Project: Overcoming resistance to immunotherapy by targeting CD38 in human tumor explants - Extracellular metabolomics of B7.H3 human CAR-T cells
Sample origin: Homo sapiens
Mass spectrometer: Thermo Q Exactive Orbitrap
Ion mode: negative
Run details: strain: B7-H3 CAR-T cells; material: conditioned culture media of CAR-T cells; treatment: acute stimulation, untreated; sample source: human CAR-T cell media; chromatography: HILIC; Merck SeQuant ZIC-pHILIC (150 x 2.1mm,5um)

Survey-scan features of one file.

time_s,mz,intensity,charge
132,215.082,2.4e5,-
132,503.115,2.3e5,-
132,189.113,2.2e5,-
133,236.092,8.4e5,-
133,149.060,6.1e5,-
133,163.062,4.2e5,-
133,548.146,3.9e5,-
133,133.052,3.3e5,-
133,171.067,2.9e5,-
133,86.024,2.5e5,-
133,237.133,2.4e5,-
134,202.108,1.4e6,1
134,151.984,3.2e5,-
134,474.076,3.1e5,-
134,129.050,2.9e5,-
137,207.012,1.9e6,1
137,138.056,5.5e5,-
137,326.987,3.6e5,-
137,135.045,3.1e5,-
138,194.905,2.0e6,-
138,226.017,1.8e6,1
138,93.034,2.3e5,-
138,215.001,2.2e5,-
140,272.882,5.5e5,-
141,195.905,3.8e5,-
141,165.067,3.6e5,-
142,144.045,8.9e5,-
142,129.059,3.5e5,-
142,151.051,2.5e5,-
142,228.931,2.5e5,-
143,176.071,8.6e5,-
143,145.014,4.1e5,-
143,237.051,3.6e5,-
143,115.003,2.5e5,-
143,206.082,2.4e5,-
144,116.907,8.7e5,-
144,213.963,5.4e5,-
144,123.045,4.8e5,-
144,152.035,3.2e5,-
145,112.985,1.4e6,-
145,136.059,3.3e5,-
148,298.913,3.1e5,-
149,199.007,1.6e6,1
149,174.056,1.1e6,1
149,182.082,3.2e5,-
150,120.901,7.1e5,-
151,116.907,2.3e6,-
151,118.904,2.2e6,-
151,162.894,9.6e5,-
151,160.897,9.1e5,-
151,179.011,3.3e5,-
151,164.891,2.7e5,-
152,137.024,2.3e5,-
154,166.054,1.8e6,-
154,121.029,1.5e6,1
154,228.033,5.2e5,-
154,113.024,4.4e5,-
154,151.040,3.2e5,-
154,138.019,3.0e5,-
155,171.012,2.3e6,1
155,227.997,2.5e5,-
155,180.033,2.1e5,-
157,483.115,3.0e5,1
158,239.019,5.2e5,-
161,241.073,5.0e5,-
161,225.040,2.3e5,-
162,165.055,5.4e5,-
162,83.014,4.6e5,-
162,217.017,2.3e5,-
163,74.025,6.4e5,-
164,129.019,1.5e6,1
164,131.071,8.0e5,-
164,214.048,4.4e5,-
164,321.091,4.0e5,-
164,172.098,2.7e5,-
164,393.041,2.6e5,1
165,154.998,8.2e5,-
165,366.032,2.6e5,-
165,385.140,2.5e5,-
166,192.076,2.4e5,-
168,217.035,4.8e5,-
168,209.093,2.9e5,-
169,109.040,5.9e5,-
169,145.052,5.6e5,-
169,122.036,4.3e5,-
169,136.051,4.1e5,-
169,122.967,3.1e5,-
169,223.072,2.7e5,-
169,175.062,2.4e5,-
169,108.020,2.3e5,-
169,192.058,2.2e5,-
171,226.017,1.9e6,-
171,242.012,1.2e6,1
171,220.064,4.0e5,1
171,198.040,3.5e5,-
171,155.035,3.0e5,-
171,241.119,2.8e5,-
171,208.061,2.7e5,-
172,139.007,1.8e6,-
172,105.019,7.1e5,-
173,158.082,1.6e6,1
173,134.061,1.4e6,-
175,209.045,6.4e5,1
176,109.029,5.9e5,-
177,132.056,7.1e5,-
177,232.924,7.0e5,-
177,198.954,5.5e5,-
177,121.052,4.6e5,-
177,163.062,3.8e5,-
177,171.067,3.3e5,-
177,194.049,2.9e5,-
177,185.045,2.2e5,-
178,128.017,1.5e6,-
178,141.996,2.8e5,-
178,249.088,2.2e5,-
178,352.016,2.2e5,-
179,83.991,7.8e5,-
179,91.055,2.7e5,-
180,125.035,1.9e6,1
180,241.082,8.9e5,1
180,211.057,3.9e5,2
180,247.045,2.6e5,-
180,345.145,2.6e5,-
182,227.019,2.6e6,1
182,122.033,1.7e6,1
182,423.122,1.4e6,-
182,144.045,6.2e5,-
182,188.092,5.7e5,-
182,156.066,3.8e5,-
182,258.007,3.4e5,-
182,257.077,2.3e5,-
183,134.061,2.5e6,1
183,188.035,9.0e5,-
183,200.032,6.3e5,-
183,190.054,3.8e5,-
183,203.001,3.8e5,-
183,186.040,3.8e5,-
183,293.106,3.5e5,-
183,247.028,2.6e5,-
184,526.185,3.1e5,-
184,172.025,2.8e5,-
184,178.061,2.6e5,-
185,424.126,3.5e5,-
185,595.139,2.7e5,-
185,178.057,2.5e5,-
186,777.182,5.2e5,1
186,165.078,5.1e5,-
186,139.975,2.4e5,-
186,439.089,2.4e5,-
187,357.061,3.3e5,1
187,527.013,2.8e5,-
187,161.045,2.7e5,-
187,178.027,2.6e5,-
188,328.151,1.2e6,1
188,245.092,3.6e5,-
188,142.051,3.5e5,-
188,218.093,3.2e5,-
188,352.041,2.2e5,-
190,117.055,1.9e6,-
190,111.008,9.8e5,-
190,682.210,5.7e5,1
190,353.084,3.2e5,-
190,79.957,2.9e5,-
191,729.088,2.4e6,1
191,648.999,2.8e5,1
191,320.125,2.4e5,-
191,162.903,2.2e5,-
191,79.955,2.1e5,-
192,210.088,8.6e5,-
192,123.902,6.5e5,-
192,391.004,5.5e5,-
192,88.264,4.9e5,-
192,177.018,3.5e5,-
192,154.014,3.2e5,-
192,125.900,3.1e5,-
192,114.936,2.6e5,-
192,130.931,2.5e5,-
194,353.026,1.6e6,1
194,83.014,1.5e6,1
194,176.038,6.1e5,-
194,353.078,6.1e5,1
194,415.023,6.1e5,-
194,353.013,3.2e5,-
195,117.055,2.6e6,1
195,232.924,1.3e6,-
195,376.033,1.1e6,-
195,189.067,1.0e6,2
195,121.052,4.9e5,-
195,226.017,4.1e5,-
195,171.067,3.9e5,-
195,370.869,3.5e5,-
195,292.891,3.0e5,-
195,310.901,2.9e5,-
195,114.936,2.8e5,-
195,352.871,2.8e5,-
195,480.994,2.2e5,-
197,705.160,1.1e6,1
197,199.024,4.2e5,-
197,285.025,2.8e5,-
198,83.014,1.9e6,1
198,369.043,3.0e5,1
201,257.030,7.8e5,1
201,242.012,5.9e5,-
201,144.066,5.4e5,-
201,152.986,3.1e5,-
201,323.088,2.7e5,-
201,300.108,2.3e5,-
202,223.024,6.1e5,1
202,565.121,3.8e5,-
205,166.998,2.0e6,1
205,238.072,1.1e6,1
206,135.030,7.7e5,-
206,117.019,6.1e5,-
206,379.142,5.6e5,-
206,116.928,4.2e5,-
206,203.001,3.6e5,-
206,161.009,3.3e5,-
206,310.901,2.4e5,-
207,217.035,6.5e5,1
208,124.991,6.6e5,-
208,168.030,2.9e5,-
211,133.041,5.0e5,-
212,188.002,5.4e5,-
212,139.076,2.2e5,-
215,228.051,2.6e6,-
216,87.045,1.6e6,-
216,227.067,1.0e6,1
216,132.056,6.6e5,-
216,203.019,5.0e5,-
216,184.061,2.7e5,-
216,299.040,2.4e5,-
216,193.061,2.3e5,-
219,357.101,2.1e6,1
219,281.089,4.7e5,-
219,165.055,3.3e5,-
219,357.044,2.8e5,-
219,229.054,2.7e5,-
220,255.088,1.9e6,1
220,147.066,3.0e5,-
220,243.050,2.8e5,-
220,212.002,2.7e5,-
220,213.012,2.6e5,2
221,126.019,2.9e5,-
223,178.047,1.7e6,-
223,247.045,4.2e5,-
223,122.061,2.6e5,-
225,145.014,1.6e6,1
225,194.045,1.1e6,1
225,138.056,7.9e5,-
225,345.126,4.3e5,-
225,350.017,4.1e5,-
225,221.030,3.9e5,-
226,149.047,4.2e5,-
226,368.028,2.1e5,-
227,227.997,2.4e6,1
227,133.991,1.6e6,-
227,177.022,1.2e6,-
227,203.002,1.0e6,1
227,73.029,7.7e5,-
227,178.548,3.1e5,-
227,169.014,2.5e5,-
227,190.048,2.2e5,-
228,166.051,1.8e6,1
228,204.033,1.4e6,1
228,115.003,6.7e5,-
228,248.997,5.0e5,-
228,359.042,2.9e5,-
228,83.014,2.8e5,-
228,306.078,2.4e5,-
229,125.035,5.3e5,-
230,126.056,4.5e5,-
232,99.009,2.1e6,1
232,232.924,8.2e5,-
232,194.049,6.5e5,-
232,174.077,2.6e5,-
232,370.868,2.5e5,-
233,218.067,5.3e5,-
235,185.009,6.1e5,-
235,136.040,3.9e5,-
236,182.045,6.5e5,-
236,154.014,3.1e5,-
236,164.035,2.7e5,-
237,198.991,2.4e5,-
239,180.030,7.3e5,-
239,334.095,2.7e5,-
239,195.113,2.2e5,-
242,252.087,2.7e5,-
243,333.091,1.5e6,-
243,355.074,4.4e5,1
243,188.092,3.2e5,-
243,192.033,2.7e5,-
244,115.040,1.6e6,1
244,157.077,7.5e5,-
244,153.067,6.3e5,-
244,196.025,3.0e5,-
244,276.931,2.2e5,-
245,127.003,1.0e6,1
245,211.061,2.2e5,-
247,245.030,2.2e6,1
247,249.062,2.1e6,1
247,186.040,5.5e5,-
248,123.056,9.3e5,-
248,479.196,5.7e5,1
248,222.077,5.1e5,1
248,181.995,4.6e5,-
248,349.003,2.6e5,-
249,258.920,5.9e5,-
249,564.112,2.5e5,1
250,451.089,3.7e5,-
250,135.031,3.2e5,-
251,232.924,1.9e6,-
251,87.009,1.5e6,-
251,154.947,1.1e6,-
251,310.901,5.9e5,-
251,292.891,5.9e5,-
251,370.868,5.9e5,-
251,173.957,3.5e5,-
251,194.939,3.1e5,-
251,256.093,2.8e5,-
251,233.924,2.4e5,-
252,131.036,5.3e5,-
252,158.045,4.5e5,-
252,468.103,3.1e5,-
254,686.206,2.5e5,-
254,104.043,2.2e5,-
255,389.091,1.0e6,1
255,161.045,7.1e5,-
255,395.968,2.6e5,-
256,106.041,1.5e6,-
256,469.100,1.2e6,1
256,132.056,6.3e5,-
256,463.117,5.4e5,1
256,154.998,4.5e5,-
256,171.067,4.3e5,-
256,439.089,3.4e5,-
256,225.088,3.2e5,-
256,255.062,3.0e5,-
257,111.008,2.6e6,-
257,242.012,1.7e6,1
257,685.203,5.8e5,-
257,131.071,3.6e5,-
257,607.171,3.0e5,1
257,297.084,2.7e5,-
257,594.122,2.6e5,-
257,198.040,2.3e5,-
258,134.061,2.2e6,-
258,394.964,1.7e6,-
258,75.009,1.6e6,-
258,257.030,7.2e5,1
258,438.134,5.5e5,1
258,304.049,2.4e5,-
258,139.938,2.4e5,-
258,90.010,2.2e5,-
258,223.024,2.2e5,-
259,285.024,8.9e5,1
259,103.003,8.5e5,-
259,200.002,2.5e5,-
262,241.035,5.1e5,-
262,135.064,2.8e5,-
262,153.990,2.7e5,-
262,155.035,2.3e5,-
262,96.009,2.2e5,-
263,170.045,1.0e6,-
263,224.056,3.1e5,-
263,351.076,2.5e5,-
263,289.111,2.3e5,-
265,408.105,5.6e5,1
265,118.038,3.7e5,-
265,283.045,2.9e5,-
265,218.563,2.8e5,-
265,86.025,2.5e5,-
265,507.073,2.3e5,-
265,138.075,2.2e5,-
266,353.048,2.1e6,-
266,288.108,2.0e6,-
266,277.017,1.1e6,1
266,329.094,8.0e5,-
266,725.195,4.6e5,-
266,389.058,4.1e5,-
266,263.098,4.0e5,-
266,345.065,3.7e5,-
266,146.082,3.5e5,-
266,231.141,3.1e5,-
266,188.986,3.1e5,-
266,363.031,2.8e5,-
266,133.052,2.4e5,-
266,177.078,2.3e5,-
266,458.149,2.2e5,-
267,160.061,3.7e5,-
267,395.065,3.5e5,-
267,360.156,3.1e5,-
267,215.056,2.9e5,-
267,640.219,2.2e5,-
269,137.072,2.4e6,-
269,89.024,1.6e6,-
269,188.062,5.2e5,-
269,132.012,4.2e5,-
269,240.085,3.8e5,-
269,157.052,3.4e5,-
269,107.025,2.6e5,-
